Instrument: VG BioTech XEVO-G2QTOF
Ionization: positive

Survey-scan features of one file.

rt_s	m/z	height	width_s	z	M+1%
4	158.005	3.4e2	4	-	-
6	96.961	2.1e2	3	-	-
6	128.974	1.3e2	4	-	-
6	136.952	1.3e2	3	-	-
7	156.967	2.6e2	3	-	-
7	161.970	2.3e2	1	-	-
8	118.941	3.1e2	9	-	-
8	159.962	2.6e2	6	-	-
8	147.930	1.5e2	3	-	-
9	128.970	1.2e2	5	-	-
12	139.962	3.0e2	12	-	-
12	142.962	2.8e2	8	-	-
13	184.963	1.3e2	4	-	-
14	139.964	3.4e2	2	-	-
14	169.977	1.6e2	4	-	-
14	106.992	1.4e2	6	-	-
15	154.966	1.8e2	4	-	-
15	186.979	1.4e2	3	-	-
16	96.960	1.4e2	2	-	-
17	156.965	1.9e2	12	-	-
17	258.880	1.8e2	2	-	-
17	186.983	1.4e2	2	-	-
17	117.937	2.1e2	5	-	-
17	142.959	2.2e2	4	-	-
18	182.962	1.9e2	2	-	-
18	159.967	4.4e2	3	-	-
18	118.942	3.2e2	8	-	-
18	184.983	2.3e2	4	-	-
18	130.010	2.0e2	6	-	-
19	157.996	2.0e2	3	-	-
19	147.930	1.8e2	5	-	-
19	96.957	1.3e2	3	-	-
19	136.951	1.3e2	3	-	-
21	158.003	3.5e2	8	-	-
21	171.994	2.0e2	4	-	-
21	128.948	3.5e2	5	-	-
21	142.965	1.5e2	4	-	-
21	169.978	1.2e2	5	-	-
22	117.934	2.7e2	5	-	-
22	186.980	1.6e2	5	-	-
22	145.950	1.3e2	3	-	-
22	184.987	2.6e2	3	-	-
22	118.945	1.9e2	3	-	-
23	145.954	1.7e2	3	-	-
23	131.966	1.4e2	2	-	-
23	156.964	2.0e2	3	-	-
24	145.929	2.2e2	7	-	-
25	159.960	2.2e2	3	-	-
25	182.965	1.6e2	5	-	-
25	161.969	1.3e2	5	-	-
25	139.962	2.8e2	1	-	-
25	130.008	1.8e2	2	-	-
26	149.929	1.3e2	2	-	-
26	187.962	2.2e2	2	1	23
26	140.996	1.7e2	2	-	-
27	159.962	2.5e2	2	-	-
27	153.129	1.9e2	3	-	-
27	145.954	1.6e2	9	-	-
28	130.007	1.7e2	3	-	-
28	97.971	1.5e2	4	-	-
28	158.003	3.9e2	9	-	-
28	171.995	1.6e2	5	-	-
30	107.950	2.5e2	6	-	-
30	113.964	4.4e2	11	-	-
30	159.967	3.8e2	7	-	-
30	142.960	2.0e2	10	-	-
31	118.943	3.0e2	2	-	-
31	153.129	1.3e2	3	-	-
32	182.963	2.7e2	3	-	-
32	89.940	1.4e2	2	-	-
33	163.939	4.2e2	11	-	-
33	139.963	2.8e2	4	-	-
33	156.966	2.2e2	7	-	-
33	96.961	2.5e2	2	-	-
33	114.971	1.3e2	3	-	-
34	139.986	1.3e2	4	-	-
34	145.930	3.4e2	5	-	-
34	163.942	2.7e2	2	1	21
34	97.968	2.6e2	2	-	-
34	130.008	1.9e2	6	-	-
35	113.961	4.0e2	2	-	-
35	142.963	1.9e2	3	-	-
35	140.993	1.6e2	4	-	-
35	146.936	1.5e2	2	-	-
36	145.954	2.2e2	8	-	-
36	107.952	1.9e2	2	-	-
36	156.964	1.8e2	7	-	-
36	186.983	1.8e2	6	-	-
37	102.013	1.4e2	6	-	-
37	184.984	3.4e2	8	-	-
37	149.930	2.0e2	3	-	-
38	158.000	3.3e2	6	-	-
38	113.963	3.3e2	5	-	-
39	161.967	2.1e2	4	-	-
39	156.967	1.8e2	5	-	-
40	182.984	3.7e2	7	-	-
40	143.958	4.0e2	4	-	-
40	113.965	4.0e2	2	-	-
40	171.993	1.5e2	5	-	-
40	131.971	1.3e2	3	-	-
40	142.962	2.5e2	1	-	-
40	136.952	1.8e2	2	-	-
40	159.961	1.6e2	3	-	-
40	163.965	1.5e2	4	-	-
41	107.948	2.0e2	9	-	-
41	117.934	1.9e2	5	-	-
43	82.014	3.6e2	4	-	-
43	255.933	1.9e2	4	-	-
44	116.986	4.6e2	4	-	-
44	157.017	3.6e2	4	-	-
44	107.000	2.9e2	4	-	-
44	66.017	2.7e2	4	-	-
44	123.040	2.2e2	4	-	-
45	82.537	4.4e2	4	-	-
45	288.958	4.1e2	4	-	-
45	203.920	2.9e2	4	-	-
45	140.963	2.9e2	4	-	-
45	153.947	1.3e2	4	-	-
49	161.128	3.8e2	8	-	-
53	74.024	1.9e2	10	-	-
54	81.033	2.4e2	6	-	-
56	140.995	4.2e2	5	-	-
56	70.065	2.5e2	6	-	-
57	100.039	4.6e2	3	-	-
57	476.160	4.5e2	8	-	-
57	558.088	4.3e2	4	-	-
57	441.111	4.3e2	7	-	-
57	277.107	3.1e2	3	-	-
57	171.029	2.9e2	15	-	-
57	161.044	2.7e2	3	-	-
57	482.106	2.6e2	5	-	-
58	150.076	4.4e2	4	-	-
58	168.989	3.7e2	10	-	-
58	111.043	3.5e2	8	-	-
58	101.024	3.0e2	5	-	-
58	128.071	2.5e2	4	-	-
58	206.099	1.4e2	6	-	-
58	494.000	1.3e2	10	-	-
59	160.098	4.1e2	7	-	-
59	332.560	2.6e2	8	-	-
59	123.056	2.1e2	10	-	-
59	160.091	1.7e2	13	-	-
60	605.014	4.6e2	5	-	-
60	517.008	4.1e2	5	-	-
60	216.967	1.8e2	7	-	-
61	496.017	1.3e2	6	-	-
63	264.017	2.3e2	5	-	-
63	229.972	1.9e2	5	-	-
63	260.995	1.7e2	11	-	-
64	115.036	3.8e2	8	-	-
64	262.089	1.8e2	3	-	-
64	177.952	1.8e2	2	-	-
64	168.985	1.5e2	5	-	-
64	173.056	1.5e2	8	-	-
65	175.027	2.7e2	8	-	-
65	286.922	1.9e2	7	-	-
65	393.983	1.6e2	5	-	-
65	143.087	1.6e2	3	-	-
65	174.082	1.7e2	3	-	-
65	334.974	1.4e2	4	-	-
66	160.059	3.2e2	4	-	-
66	298.098	1.8e2	8	-	-
66	251.071	2.6e2	7	-	-
66	168.990	1.9e2	2	-	-
67	150.056	2.9e2	3	-	-
67	333.961	1.8e2	2	-	-
67	293.008	1.7e2	4	-	-
67	428.036	1.4e2	6	-	-
67	231.971	1.4e2	6	-	-
67	89.023	3.0e2	9	-	-
67	278.976	1.7e2	10	-	-
67	114.971	1.6e2	6	-	-
67	307.580	1.6e2	6	-	-
67	177.957	1.5e2	3	-	-
68	150.078	3.6e2	7	-	-
68	203.056	1.3e2	5	-	-
68	363.975	3.8e2	6	-	-
69	162.076	2.1e2	4	-	-
69	159.947	1.6e2	4	-	-
69	273.003	1.3e2	5	-	-
69	229.951	3.2e2	5	-	-
69	405.018	2.2e2	4	-	-
69	319.984	1.6e2	6	-	-
69	332.563	1.4e2	5	-	-
71	131.032	3.4e2	13	-	-
71	188.092	2.6e2	7	-	-
71	143.958	1.8e2	3	-	-
71	113.019	1.8e2	3	-	-
71	233.063	2.3e2	5	-	-
71	182.985	1.6e2	4	-	-
71	85.030	1.6e2	6	-	-
71	259.960	1.4e2	9	-	-
72	130.968	3.3e2	4	-	-
72	113.964	2.9e2	14	-	-
72	113.025	1.8e2	12	-	-
72	128.950	4.0e2	9	-	-
72	131.035	3.3e2	7	-	-
72	356.159	2.6e2	7	-	-
72	261.033	1.6e2	1	-	-
73	307.087	3.5e2	12	-	-
